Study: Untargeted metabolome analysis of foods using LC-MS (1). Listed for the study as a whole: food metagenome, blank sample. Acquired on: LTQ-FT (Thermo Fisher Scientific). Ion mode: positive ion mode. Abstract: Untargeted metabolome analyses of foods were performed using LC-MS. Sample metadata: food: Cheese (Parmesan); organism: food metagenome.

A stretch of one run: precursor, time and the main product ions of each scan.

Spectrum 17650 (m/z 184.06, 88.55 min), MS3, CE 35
[85.998,1.000]; [124.399,0.051]; [125.035,0.193]

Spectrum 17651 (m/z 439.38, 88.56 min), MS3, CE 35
[137.185,0.059]; [179.229,0.140]; [182.795,0.102]; [210.984,1.000]; [221.153,0.170]; [237.529,0.189]; [238.352,0.196]

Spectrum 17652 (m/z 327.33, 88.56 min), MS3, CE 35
[110.998,1.000]; [127.157,0.565]; [154.892,0.865]; [201.460,0.614]

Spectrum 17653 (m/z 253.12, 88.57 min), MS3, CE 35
[97.019,0.070]; [111.133,0.169]; [122.916,0.038]; [125.364,0.079]; [127.129,0.043]; [135.065,0.065]; [142.951,0.053]; [146.901,0.057]; [150.953,0.059]; [153.121,0.055]; [161.015,0.112]; [170.952,0.032]; [179.319,0.046]; [182.760,0.048]; [191.129,0.058]; [193.241,0.048]; [207.378,0.040]; [217.237,0.381]; [220.139,0.037]; [225.175,0.079]; [235.248,1.000]

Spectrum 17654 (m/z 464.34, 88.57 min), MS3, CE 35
[181.186,0.033]; [269.374,0.137]; [405.234,1.000]; [420.000,0.038]; [421.111,0.209]

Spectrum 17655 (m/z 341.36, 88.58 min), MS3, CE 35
[110.897,1.000]; [112.948,0.212]; [135.177,0.140]; [150.871,0.176]; [165.197,0.232]; [175.162,0.237]; [267.276,0.158]

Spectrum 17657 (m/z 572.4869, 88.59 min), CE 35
[299.275,0.217]; [327.244,0.656]; [355.251,0.153]; [383.431,0.379]; [411.467,0.335]; [439.495,1.000]; [555.298,0.351]

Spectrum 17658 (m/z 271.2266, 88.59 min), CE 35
[253.187,1.000]

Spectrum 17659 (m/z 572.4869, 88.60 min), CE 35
[273.133,0.036]; [299.225,0.255]; [327.312,0.808]; [328.257,0.233]; [355.329,0.205]; [356.256,0.091]; [383.287,0.407]; [384.338,0.151]; [411.403,0.254]; [412.424,0.223]; [439.431,1.000]; [467.565,0.037]; [554.632,0.039]; [555.387,0.312]; [556.395,0.282]

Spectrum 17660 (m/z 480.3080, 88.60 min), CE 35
[184.073,0.123]; [340.397,0.124]; [341.417,0.167]; [463.409,0.206]; [464.451,1.000]

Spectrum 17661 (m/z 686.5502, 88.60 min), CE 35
[256.203,0.118]; [259.962,0.118]; [267.186,0.247]; [355.383,0.744]; [398.718,0.132]; [409.485,1.000]; [417.673,0.209]; [437.196,0.263]; [442.383,0.125]; [521.688,0.125]; [539.684,0.066]; [549.469,0.627]; [555.304,0.532]; [565.415,0.141]; [566.776,0.466]; [567.918,0.352]; [597.846,0.322]; [625.217,0.088]; [637.357,0.364]; [640.373,0.216]; [651.037,0.103]; [654.533,0.111]; [668.436,0.186]; [675.345,0.310]

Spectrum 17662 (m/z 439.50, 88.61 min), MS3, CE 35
[151.113,0.251]; [155.149,1.000]; [164.753,0.112]; [182.993,0.542]; [211.088,0.981]; [239.423,0.050]; [421.734,0.060]

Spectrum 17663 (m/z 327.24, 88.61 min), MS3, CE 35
[98.839,0.283]; [155.063,1.000]

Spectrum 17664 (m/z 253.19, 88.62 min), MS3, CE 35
[82.911,0.061]; [96.866,0.069]; [107.161,0.032]; [110.920,0.065]; [123.121,0.037]; [137.150,0.060]; [147.029,0.038]; [149.137,0.042]; [163.231,0.040]; [165.265,0.056]; [171.057,0.098]; [175.254,0.032]; [179.046,0.104]; [207.303,0.053]; [217.243,0.258]; [225.273,0.064]; [235.297,1.000]

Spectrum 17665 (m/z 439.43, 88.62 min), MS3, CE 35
[137.062,0.457]; [154.747,1.000]; [193.189,0.086]; [211.091,0.557]; [212.181,0.283]; [238.096,0.164]; [239.233,0.696]

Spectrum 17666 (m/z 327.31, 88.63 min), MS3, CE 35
[95.180,0.054]; [98.991,0.259]; [127.084,0.054]; [154.972,1.000]

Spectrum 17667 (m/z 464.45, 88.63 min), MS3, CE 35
[163.083,0.067]; [222.296,0.158]; [310.646,0.083]; [405.438,1.000]; [421.149,0.289]; [446.177,0.090]; [449.387,0.086]

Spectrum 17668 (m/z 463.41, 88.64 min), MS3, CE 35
[405.461,1.000]

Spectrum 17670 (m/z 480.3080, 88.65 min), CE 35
[420.333,0.042]; [463.108,1.000]

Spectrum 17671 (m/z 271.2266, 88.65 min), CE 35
[253.142,1.000]

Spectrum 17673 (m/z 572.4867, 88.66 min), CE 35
[264.936,0.033]; [299.103,0.173]; [300.267,0.057]; [327.250,0.633]; [328.353,0.182]; [355.366,0.192]; [356.419,0.066]; [383.429,0.300]; [384.391,0.130]; [412.414,0.107]; [439.394,1.000]; [440.518,0.549]; [555.348,0.441]; [556.355,0.145]

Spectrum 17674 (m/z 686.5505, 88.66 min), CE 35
[285.742,0.282]; [355.131,0.741]; [356.379,0.867]; [370.215,0.232]; [383.388,0.557]; [385.151,0.240]; [398.401,0.228]; [409.738,0.118]; [426.325,0.211]; [439.374,0.123]; [500.385,0.154]; [521.580,1.000]; [528.413,0.407]; [538.009,0.127]; [549.621,0.133]; [555.558,0.137]; [563.687,0.207]; [566.210,0.844]; [566.936,0.164]; [567.678,0.223]; [578.578,0.171]; [589.620,0.143]; [598.785,0.237]; [637.137,0.209]; [637.956,0.123]; [654.898,0.185]; [668.333,0.367]; [677.583,0.189]

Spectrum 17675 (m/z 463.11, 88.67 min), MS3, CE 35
[155.984,0.031]; [247.463,0.053]; [265.158,0.084]; [266.234,0.164]; [309.345,0.113]; [340.373,0.077]; [365.689,0.092]; [419.297,0.433]; [420.226,1.000]; [435.554,0.032]; [444.163,0.086]; [445.338,0.053]

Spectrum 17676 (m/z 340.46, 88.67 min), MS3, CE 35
[109.080,0.506]; [111.922,0.174]; [119.080,0.152]; [121.129,1.000]; [123.032,0.293]; [131.838,0.287]; [136.099,0.196]; [137.019,0.260]; [149.145,0.119]; [150.222,0.684]; [154.194,0.428]; [164.045,0.694]; [166.254,0.406]; [190.256,0.737]; [210.122,0.185]; [247.117,0.328]; [248.493,0.208]; [265.378,0.405]; [266.342,0.770]; [304.085,0.603]

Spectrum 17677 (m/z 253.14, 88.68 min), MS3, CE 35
[98.898,0.041]; [101.057,0.033]; [110.948,0.146]; [121.017,0.089]; [122.856,0.040]; [124.967,0.065]; [137.112,0.067]; [147.119,0.124]; [151.009,0.140]; [153.029,0.089]; [157.201,0.046]; [161.193,0.112]; [163.223,0.061]; [165.077,0.168]; [174.956,0.058]; [179.070,0.154]; [183.048,0.155]; [189.361,0.031]; [193.006,0.058]; [207.238,0.051]; [217.243,0.903]; [225.158,0.202]; [235.126,1.000]

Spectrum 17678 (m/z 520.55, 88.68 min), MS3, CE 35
[236.178,0.073]; [256.251,0.031]; [264.366,1.000]; [282.466,0.036]; [476.523,0.039]; [490.492,0.181]; [502.452,0.448]

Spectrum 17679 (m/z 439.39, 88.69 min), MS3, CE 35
[123.267,0.089]; [155.081,0.576]; [207.129,0.134]; [211.223,1.000]; [239.135,0.341]; [276.289,0.088]

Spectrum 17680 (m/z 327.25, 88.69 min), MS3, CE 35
[99.034,1.000]; [173.205,0.703]

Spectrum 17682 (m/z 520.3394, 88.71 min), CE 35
[184.107,0.245]; [502.425,1.000]; [503.452,0.855]

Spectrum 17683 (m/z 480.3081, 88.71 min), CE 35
[339.346,0.349]; [340.340,0.594]; [419.277,0.040]; [420.256,0.076]; [462.414,0.528]; [463.267,1.000]

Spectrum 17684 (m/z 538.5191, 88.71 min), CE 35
[497.216,0.051]; [520.456,1.000]

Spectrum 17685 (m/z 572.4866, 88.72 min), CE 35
[184.132,0.036]; [277.330,0.035]; [299.261,0.376]; [300.127,0.112]; [327.224,0.801]; [328.330,0.351]; [355.278,0.251]; [356.367,0.165]; [372.757,0.043]; [383.430,0.406]; [384.293,0.182]; [404.877,0.030]; [411.430,0.393]; [412.407,0.144]; [439.428,1.000]; [440.460,0.666]; [467.547,0.078]; [493.581,0.080]; [496.319,0.031]; [555.302,0.463]; [556.381,0.336]

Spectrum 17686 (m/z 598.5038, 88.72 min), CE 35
[261.953,0.125]; [299.288,0.404]; [327.363,0.451]; [355.267,0.277]; [381.352,0.202]; [409.354,0.383]; [437.495,0.802]; [465.418,1.000]; [483.706,0.046]; [541.283,0.034]; [554.678,0.043]; [580.743,0.159]; [581.516,0.302]

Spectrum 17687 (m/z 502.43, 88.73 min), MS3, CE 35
[263.324,0.034]; [264.349,0.116]; [443.330,1.000]; [444.356,0.141]

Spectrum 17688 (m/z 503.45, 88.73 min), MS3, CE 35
[264.290,0.047]; [443.258,0.121]; [444.425,1.000]

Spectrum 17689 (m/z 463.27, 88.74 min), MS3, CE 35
[251.942,0.040]; [265.169,0.121]; [266.271,0.046]; [280.221,0.072]; [308.139,0.037]; [309.064,0.035]; [419.046,0.091]; [420.141,1.000]; [427.903,0.032]; [445.490,0.066]

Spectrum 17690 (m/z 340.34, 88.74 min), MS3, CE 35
[119.027,0.352]; [119.826,0.273]; [121.232,0.166]; [124.139,0.403]; [135.202,0.953]; [135.858,0.529]; [139.072,0.273]; [149.095,0.707]; [150.156,0.736]; [151.309,0.265]; [152.190,0.506]; [152.887,0.145]; [162.183,0.303]; [168.128,0.723]; [247.308,0.596]; [248.269,0.709]; [265.638,1.000]; [266.388,0.292]

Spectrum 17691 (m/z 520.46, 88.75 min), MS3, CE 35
[256.296,0.039]; [264.433,1.000]; [282.528,0.073]; [461.305,0.048]; [490.172,0.071]; [490.801,0.042]; [502.495,0.469]

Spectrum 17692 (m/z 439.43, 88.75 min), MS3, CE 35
[155.105,0.935]; [192.875,0.296]; [211.258,0.650]; [239.189,1.000]

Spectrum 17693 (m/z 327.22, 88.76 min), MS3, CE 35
[94.950,0.157]; [99.035,0.360]; [126.886,0.050]; [131.723,0.063]; [155.050,1.000]; [173.132,0.097]; [295.545,0.110]

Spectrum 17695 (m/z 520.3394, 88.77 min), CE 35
[183.972,0.234]; [502.451,1.000]; [503.530,0.541]

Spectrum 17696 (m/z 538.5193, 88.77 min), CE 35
[502.484,0.038]; [520.489,1.000]

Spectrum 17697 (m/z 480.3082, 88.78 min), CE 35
[339.295,0.160]; [340.424,0.495]; [420.316,0.057]; [462.440,0.225]; [463.254,1.000]

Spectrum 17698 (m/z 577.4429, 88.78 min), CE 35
[182.906,0.058]; [279.889,0.035]; [287.324,0.032]; [321.176,0.119]; [327.406,0.098]; [349.192,0.223]; [377.329,0.192]; [383.438,0.081]; [391.143,0.036]; [405.420,0.163]; [411.416,0.040]; [426.409,0.086]; [433.365,0.053]; [439.425,0.410]; [443.995,0.040]; [461.393,1.000]; [462.693,0.049]; [522.603,0.105]; [528.327,0.035]; [531.575,0.065]; [535.791,0.045]; [541.755,0.082]; [549.488,0.050]; [559.535,0.079]

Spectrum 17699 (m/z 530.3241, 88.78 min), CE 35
[314.857,0.033]; [359.416,0.042]; [389.380,0.237]; [469.528,0.231]; [480.298,0.064]; [512.319,1.000]; [513.030,0.069]

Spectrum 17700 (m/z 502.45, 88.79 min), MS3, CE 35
[163.095,0.047]; [181.041,0.041]; [307.637,0.034]; [443.269,1.000]; [444.301,0.287]

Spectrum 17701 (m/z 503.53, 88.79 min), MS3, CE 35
[162.962,0.035]; [164.153,0.082]; [171.193,0.071]; [256.554,0.062]; [264.394,0.036]; [308.377,0.038]; [443.383,0.289]; [444.326,1.000]

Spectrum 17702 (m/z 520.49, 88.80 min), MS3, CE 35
[256.583,0.041]; [264.370,1.000]; [490.414,0.065]; [502.507,0.473]

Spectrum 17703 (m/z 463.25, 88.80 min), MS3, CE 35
[155.217,0.224]; [266.346,0.686]; [419.647,0.725]; [420.307,1.000]; [434.453,0.212]; [436.157,0.053]

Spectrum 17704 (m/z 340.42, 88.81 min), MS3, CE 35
[121.986,0.173]; [123.231,0.614]; [124.915,0.434]; [130.321,0.554]; [136.977,0.391]; [139.347,0.254]; [149.211,0.890]; [153.846,0.234]; [163.057,0.253]; [167.166,0.575]; [177.299,0.233]; [191.974,0.442]; [206.410,0.635]; [227.781,0.474]; [247.242,0.503]; [248.282,0.554]; [266.135,1.000]

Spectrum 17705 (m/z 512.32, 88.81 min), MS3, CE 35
[217.251,0.111]; [272.634,0.088]; [315.412,0.181]; [319.117,0.169]; [358.482,0.087]; [387.262,0.094]; [469.204,1.000]; [482.441,0.121]; [494.979,0.138]; [503.253,0.038]
